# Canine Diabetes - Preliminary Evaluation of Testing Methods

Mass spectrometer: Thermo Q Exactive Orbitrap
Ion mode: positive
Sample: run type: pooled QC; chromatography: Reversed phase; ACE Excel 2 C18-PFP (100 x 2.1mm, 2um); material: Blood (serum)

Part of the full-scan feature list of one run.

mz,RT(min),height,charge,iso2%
82.0220,9.51,5.8e5,-,-
92.5223,9.51,4.5e5,-,-
97.5144,9.51,2.7e5,-,-
245.1377,9.52,1.2e6,1,-
162.5592,9.52,2.2e5,2,-
227.1272,9.52,5.7e5,1,-
183.0724,9.52,3.4e5,2,-
245.1147,9.52,2.3e5,1,-
267.1198,9.52,5.4e5,1,-
249.1091,9.52,3.4e5,-,-
81.5181,9.53,5.3e5,1,-
182.9848,9.53,9.9e5,-,-
90.5067,9.53,2.6e5,-,-
89.5066,9.54,1.3e6,-,-
148.0698,9.54,1.1e6,-,-
168.5830,9.54,6.4e5,2,-
121.1011,9.54,6.1e5,1,-
223.1322,9.54,3.9e5,1,-
180.0910,9.54,2.5e5,2,-
218.2110,9.55,3.1e5,1,-
102.5323,9.56,6.5e5,-,-
79.0178,9.57,2.7e5,-,-
242.1296,9.58,4.4e5,1,30
82.5371,9.58,3.7e5,-,-
215.1273,9.58,2.3e5,1,-
89.5067,9.58,1.4e6,-,-
82.0221,9.58,6.3e5,-,-
90.5067,9.58,2.4e5,-,-
265.1040,9.59,2.1e5,1,-
82.5371,9.60,3.4e5,-,-
99.0138,9.61,2.5e5,-,-
83.5168,9.61,2.3e5,-,-
245.1377,9.62,4.7e5,1,-
185.1167,9.62,4.0e5,1,-
203.1273,9.62,3.3e5,1,-
155.1063,9.62,1.4e6,1,-
147.0620,9.62,1.3e6,-,-
109.1012,9.62,1.0e6,1,-
173.1169,9.62,6.0e5,1,-
167.5751,9.62,3.2e5,2,-
